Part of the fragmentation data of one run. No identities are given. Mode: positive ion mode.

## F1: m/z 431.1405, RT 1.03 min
vs, over 50%: [137.046]
s, 15 to 50%: [120.047]
m, 4 to 15%: [92.050; 110.043; 115.041; 129.103; 153.018; 153.034; 162.055; 182.965; 265.073; 282.092]

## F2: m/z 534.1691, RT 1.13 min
vs, over 50%: [136.061; 250.093]
m, 4 to 15%: [85.029; 134.057; 137.065; 153.037; 188.960; 208.077; 232.081; 233.089; 245.019; 251.093]

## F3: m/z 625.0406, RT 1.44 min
vs, over 50%: [622.029]
s, 15 to 50%: [540.007; 623.032]
m, 4 to 15%: [477.988; 558.016]
w, up to 4%: [331.951; 393.966; 415.967; 455.987; 475.991; 541.009]

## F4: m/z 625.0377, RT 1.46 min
vs, over 50%: [622.028]
s, 15 to 50%: [623.030]
m, 4 to 15%: [477.990; 540.005; 558.018]
w, up to 4%: [393.970; 413.973; 415.973; 455.982; 457.981; 475.992; 541.011]

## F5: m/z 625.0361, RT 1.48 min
vs, over 50%: [622.029]
s, 15 to 50%: [623.033]
m, 4 to 15%: [393.970; 477.992; 540.004; 558.012]
w, up to 4%: [331.954; 413.976; 415.972; 455.987; 475.997; 541.010]

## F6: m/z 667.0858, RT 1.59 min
vs, over 50%: [622.029]
s, 15 to 50%: [623.030]
m, 4 to 15%: [136.060; 508.001; 540.000; 621.968]
w, up to 4%: [182.966; 233.058; 415.987; 426.691; 457.012; 500.909; 624.023; 654.195]

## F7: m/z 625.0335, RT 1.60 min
vs, over 50%: [622.028]
s, 15 to 50%: [540.006; 623.033]
m, 4 to 15%: [393.969; 475.993; 477.990; 558.018]
w, up to 4%: [289.943; 331.954; 413.976; 415.971; 455.993; 541.009]

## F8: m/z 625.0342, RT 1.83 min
vs, over 50%: [622.029]
s, 15 to 50%: [623.032]
m, 4 to 15%: [477.989; 540.006; 558.018]
w, up to 4%: [393.970; 415.974; 455.990; 475.991; 541.006]

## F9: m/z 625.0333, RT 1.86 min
vs, over 50%: [622.028]
s, 15 to 50%: [623.032]
m, 4 to 15%: [477.988; 540.004; 558.016]
w, up to 4%: [331.955; 393.970; 413.978; 415.969; 455.989; 475.993; 541.006]

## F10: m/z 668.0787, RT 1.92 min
vs, over 50%: [622.029]
s, 15 to 50%: [136.063]
m, 4 to 15%: [137.066; 508.003; 540.013; 558.011; 623.026]
w, up to 4%: [138.057; 145.055; 181.039; 289.946; 331.945; 428.013; 475.987]

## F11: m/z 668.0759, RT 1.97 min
vs, over 50%: [622.030]
s, 15 to 50%: [136.060]
m, 4 to 15%: [233.090; 410.026; 428.020; 508.003; 539.999; 621.962; 623.037]
w, up to 4%: [228.969; 274.927; 509.021; 620.776; 624.022]

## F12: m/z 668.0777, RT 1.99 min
vs, over 50%: [622.031]
s, 15 to 50%: [136.061; 623.022]
m, 4 to 15%: [137.062; 312.044; 428.033; 477.982; 508.011; 540.009; 621.950; 624.030]
w, up to 4%: [232.083; 353.948; 410.026]

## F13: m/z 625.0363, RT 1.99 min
vs, over 50%: [622.029]
s, 15 to 50%: [623.031]
m, 4 to 15%: [477.989; 540.005; 558.018]
w, up to 4%: [393.969; 413.980; 415.976; 455.990; 475.992; 541.006]

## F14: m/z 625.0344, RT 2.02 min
vs, over 50%: [622.029]
s, 15 to 50%: [623.034]
m, 4 to 15%: [477.989; 540.004; 558.015]
w, up to 4%: [331.953; 393.975; 413.974; 415.967; 455.986; 475.992; 541.006]

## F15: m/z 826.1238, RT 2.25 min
vs, over 50%: [188.070; 622.028]
s, 15 to 50%: [205.097; 623.034]
m, 4 to 15%: [146.066; 159.092; 189.078; 624.037]
w, up to 4%: [203.057; 206.099]

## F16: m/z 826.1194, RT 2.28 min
vs, over 50%: [188.070; 622.030]
s, 15 to 50%: [205.095; 623.031]
m, 4 to 15%: [146.061; 189.069]
w, up to 4%: [206.103]

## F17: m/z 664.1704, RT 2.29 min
vs, over 50%: [437.152; 566.192; 622.025]
s, 15 to 50%: [136.060; 177.032; 293.091; 535.136; 567.195]
m, 4 to 15%: [184.092; 294.100; 295.102; 438.155; 508.015; 623.041]

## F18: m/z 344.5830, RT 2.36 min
vs, over 50%: [136.061]
m, 4 to 15%: [113.983; 132.049; 133.030; 133.050; 159.054; 178.080; 184.095; 186.121; 214.081; 217.088; 232.077; 261.129; 263.126]

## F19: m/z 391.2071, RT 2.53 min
vs, over 50%: [230.137]
m, 4 to 15%: [98.096; 110.095; 116.071; 128.105; 138.051; 184.095; 194.081; 194.117; 212.124; 213.132; 231.146; 307.164; 355.188]

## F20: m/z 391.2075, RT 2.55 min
vs, over 50%: [230.139]
s, 15 to 50%: [212.128; 248.149]
m, 4 to 15%: [83.063; 111.091; 116.076; 150.024; 164.105; 170.116; 214.104; 231.139; 232.144; 307.164; 308.176]

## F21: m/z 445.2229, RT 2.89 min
vs, over 50%: [178.072]
s, 15 to 50%: [179.072; 297.109]
m, 4 to 15%: [105.070; 120.049; 136.071; 180.074; 220.075; 254.107; 267.113; 317.148; 383.239; 439.224; 445.223]

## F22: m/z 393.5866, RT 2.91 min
vs, over 50%: [136.061]
s, 15 to 50%: [243.088]
m, 4 to 15%: [137.064; 178.073; 232.081; 341.125; 348.070; 359.134]
w, up to 4%: [97.027; 172.088; 175.085; 216.074; 323.116; 342.134]

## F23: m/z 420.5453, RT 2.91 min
vs, over 50%: [136.061]
s, 15 to 50%: [394.986; 395.044]
m, 4 to 15%: [129.102; 157.095; 178.069; 186.141; 203.082; 224.108; 314.137; 348.070; 385.053; 401.995; 413.056]

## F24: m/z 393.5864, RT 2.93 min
vs, over 50%: [136.062]
s, 15 to 50%: [341.124]
m, 4 to 15%: [137.062; 178.074; 232.084; 243.089; 323.113; 334.094; 348.070; 359.136]
w, up to 4%: [172.085; 214.071; 216.075; 342.134]

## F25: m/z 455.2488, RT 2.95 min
vs, over 50%: [243.089; 359.135; 439.100]
s, 15 to 50%: [341.125; 396.097; 414.111]
m, 4 to 15%: [102.056; 117.055; 136.063; 360.139; 377.147; 397.077; 421.098; 440.109]

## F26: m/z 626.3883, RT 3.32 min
vs, over 50%: [623.031]
s, 15 to 50%: [624.036]
m, 4 to 15%: [129.106; 186.125; 197.131; 244.093; 299.168; 328.227; 495.288; 622.032; 622.973; 626.385]
w, up to 4%: [623.355; 623.973]

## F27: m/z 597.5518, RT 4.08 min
vs, over 50%: [221.126]
s, 15 to 50%: [120.079; 249.120; 331.165]
m, 4 to 15%: [101.071; 129.101; 171.111; 176.104; 222.132; 226.114; 226.151; 244.124; 363.200; 474.268]

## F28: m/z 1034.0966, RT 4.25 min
vs, over 50%: [480.277; 516.296]
s, 15 to 50%: [462.266; 481.278; 482.282; 498.282; 517.300; 1031.589]
m, 4 to 15%: [147.077; 273.115; 337.250; 463.274; 464.259; 499.291]

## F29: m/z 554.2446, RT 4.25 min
vs, over 50%: [554.247]
s, 15 to 50%: [518.217; 536.239]
m, 4 to 15%: [148.005; 164.127; 167.146; 243.077; 305.229; 310.193; 383.127; 466.269; 496.224; 524.193; 537.221]

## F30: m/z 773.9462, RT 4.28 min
vs, over 50%: [480.276]
s, 15 to 50%: [462.267; 481.280; 498.287]
m, 4 to 15%: [126.022; 463.270; 482.279; 499.289; 516.298]
w, up to 4%: [337.252; 355.261; 464.266; 500.288; 517.302]

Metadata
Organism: Mus musculus
Acquired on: maXis
Study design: Mouse liver extracts from antibiotic-treated mice that were gavaged with bile acids (glycocholic, taurocholic and amino acid-conjugated cholic acids). The study looks at bile acid conjugates in the liver.
Sample: material: liver; treatment: antibiotics and bile acid gavage
Title: Antibiotic Mice Liver data
